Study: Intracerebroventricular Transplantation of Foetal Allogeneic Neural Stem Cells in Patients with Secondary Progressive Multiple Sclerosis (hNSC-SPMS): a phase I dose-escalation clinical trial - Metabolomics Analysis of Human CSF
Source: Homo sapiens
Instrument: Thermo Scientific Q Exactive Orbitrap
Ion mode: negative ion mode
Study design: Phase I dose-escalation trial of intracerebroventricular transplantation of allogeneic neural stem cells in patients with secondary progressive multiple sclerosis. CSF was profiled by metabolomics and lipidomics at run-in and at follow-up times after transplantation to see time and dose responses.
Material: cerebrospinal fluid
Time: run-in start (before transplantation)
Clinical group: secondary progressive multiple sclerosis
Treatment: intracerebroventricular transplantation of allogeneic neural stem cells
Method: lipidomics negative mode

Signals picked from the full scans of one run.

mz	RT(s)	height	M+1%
573.110	269	2.1e4	-
455.202	269	1.3e4	-
196.842	269	1.2e4	-
418.196	269	1.1e4	-
330.023	269	9.1e3	-
283.228	269	7.3e3	-
821.648	269	6.8e3	-
288.031	269	6.2e4	-
155.910	269	4.9e4	-
437.209	269	3.4e4	-
181.952	269	1.9e4	-
339.327	269	1.0e4	-
224.140	269	1.0e4	-
201.113	269	8.8e3	-
219.845	269	8.3e3	-
463.198	269	7.8e3	-
243.160	269	7.5e3	-
153.022	269	7.0e3	-
311.169	270	9.1e4	-
325.185	270	8.1e4	-
412.162	270	4.1e4	-
453.169	270	3.6e4	-
273.979	270	3.3e4	-
453.206	270	3.1e4	-
647.130	270	1.5e4	-
501.088	270	1.5e4	-
320.998	270	1.2e4	-
159.905	270	1.1e4	-
292.026	270	1.0e4	-
656.160	270	1.1e4	-
702.337	270	9.1e3	-
1028.899	270	7.8e3	-
214.108	270	7.8e3	-
318.993	270	6.6e3	-
309.175	271	1.4e4	-
526.253	271	5.7e4	-
265.148	271	5.1e4	-
417.193	271	4.0e4	-
299.259	271	1.6e4	-
207.139	271	9.9e3	-
219.007	271	7.2e3	-
385.173	271	9.9e3	-
743.381	271	7.5e3	-
224.032	272	7.0e4	-
290.969	272	1.2e4	-
689.581	272	1.2e4	-
659.324	272	8.0e3	-
197.154	272	7.5e3	-
213.124	272	6.8e3	-
463.234	272	4.2e4	-
183.930	272	2.2e4	-
649.010	272	1.2e4	-
243.180	272	1.0e4	-
198.839	272	8.9e3	-
200.129	272	8.7e3	-
209.093	272	8.6e3	-
250.145	272	7.3e3	-
243.053	272	7.2e3	-
721.148	272	6.6e3	-
128.034	272	6.6e3	-
139.006	273	4.1e4	-
263.950	273	3.3e4	-
388.177	273	8.4e3	-
551.033	273	1.6e4	-
173.885	273	1.5e4	-
210.066	273	6.6e3	-
478.253	273	5.7e4	-
519.297	273	1.3e4	-
425.276	273	8.4e3	-
285.207	273	6.2e3	-
413.155	274	6.1e4	-
403.001	274	1.6e4	-
279.233	274	1.1e4	-
208.109	274	1.0e4	-
197.807	274	9.5e3	-
445.240	274	8.6e3	-
243.160	274	7.2e3	-
859.708	274	6.9e3	-
669.121	274	6.6e3	-
292.062	274	1.1e4	-
232.975	274	8.5e3	-
371.157	275	1.2e4	-
209.085	275	1.2e4	-
510.120	275	8.5e3	-
250.156	275	7.3e3	-
525.112	275	6.9e3	-
297.153	275	3.7e4	-
719.344	275	1.5e4	-
171.077	275	8.1e3	-
677.289	275	7.1e3	-
177.981	276	8.5e3	-
403.177	276	6.0e3	-
288.996	276	2.0e4	-
223.377	276	1.4e4	-
203.059	276	8.0e3	-
574.110	276	8.0e3	-
205.090	277	1.5e4	-
215.129	277	9.8e3	-
215.093	277	7.7e3	-
173.989	277	7.2e3	-
291.200	277	6.2e4	-
301.145	277	6.1e4	22
761.391	277	1.8e4	48
502.209	277	1.5e4	-
257.819	277	1.1e4	-
243.160	277	8.7e3	-
582.981	277	8.1e3	-
326.188	278	1.7e4	-
278.188	278	1.7e4	-
359.150	278	1.1e4	-
222.678	278	7.8e3	-
597.101	278	6.9e3	-
194.082	278	6.5e3	-
489.250	278	2.3e4	-
279.040	278	9.3e3	-
618.485	278	8.8e3	-
353.201	278	7.9e3	-
414.159	278	1.5e4	-
221.067	278	9.2e3	-
343.192	279	1.7e4	-
702.337	279	1.1e4	-
773.634	279	9.0e3	-
183.037	279	7.4e3	-
126.904	279	3.3e4	-
219.845	279	1.2e4	-
187.133	279	9.2e3	-
468.289	279	9.1e3	-
126.055	279	8.3e3	-
185.927	279	7.3e3	-
704.599	279	7.2e3	-
511.234	280	4.1e4	-
293.180	280	2.2e4	-
729.179	280	8.4e3	-
664.984	280	7.1e3	-
582.378	280	7.0e3	-
534.354	280	7.0e3	-
793.381	280	6.3e3	-
265.947	280	1.2e4	-
453.271	280	9.6e3	-
439.153	280	9.2e3	-
130.888	280	6.5e3	-
701.334	280	2.2e4	-
306.201	280	8.7e3	-
222.952	281	1.4e4	-
535.410	281	1.4e4	-
201.893	281	6.1e3	-
154.933	281	1.7e4	-
145.086	281	8.4e3	-
162.965	282	3.3e4	-
179.955	282	3.2e4	-
152.936	282	1.9e4	-
178.942	282	1.9e4	-
195.933	282	1.7e4	-
165.939	282	1.1e4	-
231.090	282	8.8e3	-
171.066	282	7.4e3	-
192.958	282	4.9e4	-
204.000	282	4.9e4	-
219.977	282	3.4e4	-
188.971	282	3.3e4	-
315.006	282	3.0e4	-
330.984	282	2.6e4	-
220.996	282	2.3e4	-
320.955	282	1.8e4	-
164.962	282	1.7e4	-
205.961	282	1.7e4	-
194.955	282	1.5e4	-
374.993	282	1.4e4	-
334.970	282	1.1e4	-
192.994	282	1.0e4	-
300.990	282	1.0e4	-
306.939	282	9.9e3	-
343.038	283	9.1e4	32
176.980	283	7.5e4	16
222.977	283	7.1e4	-
359.015	283	6.5e4	20
329.022	283	6.5e4	30
189.007	283	5.7e4	-
345.000	283	5.0e4	-
379.004	283	2.6e4	-
524.112	283	2.1e4	-
341.110	283	1.7e4	-
174.992	283	1.7e4	-
205.997	283	1.0e4	-
434.219	283	1.0e4	-
223.977	283	1.0e4	-
306.975	283	8.1e3	-
320.991	283	8.0e3	-
184.109	283	6.0e3	-
238.990	283	4.5e4	-
188.010	283	4.1e4	-
157.035	283	3.1e4	-
254.998	283	2.7e4	-
254.949	283	2.2e4	-
289.007	283	2.1e4	-
364.989	283	2.1e4	-
279.076	283	1.3e4	-
212.948	283	1.3e4	-
224.974	283	1.2e4	-
372.968	283	9.4e3	-
247.014	283	7.8e3	-
156.990	283	7.0e3	-
269.013	284	7.0e4	-
237.992	284	3.3e4	-
299.007	284	2.7e4	-
194.981	284	2.6e4	-
284.991	284	2.0e4	-
303.023	284	2.0e4	-
171.014	284	1.5e4	-
304.978	284	1.5e4	-
258.984	284	9.9e3	-
274.992	284	9.3e3	-
286.003	284	8.8e3	-
211.883	284	7.8e3	-
283.029	284	1.1e5	15
234.976	284	9.4e4	-
238.892	284	4.1e4	-
236.971	284	3.6e4	-
127.000	284	2.9e4	-
178.950	284	2.8e4	-
351.017	284	2.7e4	-
260.874	284	2.7e4	-
365.032	284	2.7e4	-
243.953	284	2.6e4	-
260.954	284	2.3e4	-
291.008	284	2.3e4	-
172.957	284	2.2e4	-
386.983	284	2.1e4	-
311.002	284	2.1e4	-
318.995	284	2.0e4	-
215.005	284	2.0e4	-
400.999	284	1.7e4	-
196.994	284	1.7e4	-
154.946	284	1.6e4	-
161.010	284	1.6e4	-
209.004	284	1.6e4	-
174.001	284	1.2e4	-
276.992	284	1.2e4	-
257.052	284	1.1e4	-
337.002	284	1.1e4	-
168.002	284	8.7e3	-
141.052	284	3.6e4	-
325.017	284	2.2e4	-
282.949	284	1.6e4	-
393.005	284	1.5e4	-
373.011	284	1.4e4	-
407.020	284	1.3e4	-
171.027	284	9.4e3	-
331.000	284	8.6e3	-
174.933	284	7.9e3	-
156.980	285	1.4e4	-
243.135	285	8.7e3	-
215.129	285	7.6e3	-
199.097	285	7.5e3	-
433.121	285	7.2e3	-
358.995	285	6.6e3	-
327.193	286	6.7e3	-
432.124	286	1.1e4	-
277.156	286	6.0e3	-
159.975	286	3.4e4	-
449.098	286	1.1e4	-
411.024	286	9.9e3	-
223.120	286	9.3e3	-
449.062	286	8.3e3	-
210.066	286	7.6e3	-
224.148	286	6.8e3	-
667.141	286	6.8e3	-
276.875	287	1.6e4	-
272.151	287	1.1e4	-
507.085	287	8.5e3	-
131.070	287	6.1e3	-
286.203	287	1.0e4	-
243.053	287	9.4e3	-
160.973	287	9.2e3	-
240.161	287	8.3e3	-
427.019	287	8.0e3	-
448.083	287	7.8e3	-
184.134	287	5.9e3	-
596.101	288	2.0e4	-
198.897	288	1.0e4	-
747.137	288	1.0e4	-
238.145	288	9.3e3	-
254.221	288	9.1e3	-
438.828	288	7.7e3	-
263.140	288	6.7e3	-
743.194	288	6.4e3	-
449.044	288	2.7e4	-
345.016	288	1.4e4	-
612.134	288	1.0e4	-
683.173	288	7.2e3	-
315.193	288	6.9e3	-
671.100	289	5.2e4	54
729.179	289	1.0e4	-
285.208	289	8.1e3	-
520.104	289	7.5e3	-
396.972	289	7.4e3	-
674.129	289	7.1e3	-
253.120	289	6.3e3	-
167.071	289	5.6e3	-
389.291	289	3.6e4	-
581.105	289	2.3e4	49
611.133	289	1.1e4	-
730.178	289	9.7e3	-
264.182	289	7.2e3	-
417.323	289	7.2e3	-
280.167	289	7.1e3	-
191.107	289	6.9e3	-
169.123	289	6.8e3	-
129.091	289	6.5e3	-
231.143	289	1.1e4	-
473.219	289	1.0e4	-
505.052	289	1.0e4	-
431.033	289	9.8e3	-
214.108	289	8.4e3	-
191.128	289	5.9e3	-
524.081	290	1.7e4	-
314.969	290	1.2e4	-
222.114	290	8.7e3	-
491.090	290	8.6e3	-
180.066	290	7.8e3	-
274.157	290	7.4e3	-
656.160	290	8.5e3	-
450.044	290	8.1e3	-
201.149	290	6.3e3	-
247.145	290	6.2e3	-
146.081	290	6.2e3	-
223.376	291	1.1e4	-
300.044	291	1.0e4	-
376.907	291	8.5e3	-
279.233	291	7.2e3	-
674.099	291	1.1e4	-
208.098	291	9.7e3	-
250.145	291	8.2e3	-
377.004	291	7.7e3	-
158.126	291	7.2e3	-
281.187	292	8.7e3	-
212.849	292	8.6e3	-
301.006	292	8.4e3	-
390.295	292	8.1e3	-
187.108	292	6.1e3	-
337.237	292	5.3e3	-
352.982	292	9.0e3	-
150.988	292	8.7e3	-
139.075	292	6.3e3	-
129.091	292	6.5e3	-
162.887	292	5.2e3	-
209.850	293	7.7e3	-
227.129	293	7.5e3	-
803.161	293	6.6e3	-
433.067	294	7.5e3	-
179.118	294	6.6e3	-
158.892	294	3.8e4	-
272.884	294	7.0e3	-
178.972	295	5.8e3	-
180.066	295	7.7e3	-
263.140	296	7.2e3	-
282.995	296	5.8e3	-
207.088	297	6.2e3	-
473.219	297	6.0e3	-
210.848	297	5.3e3	-
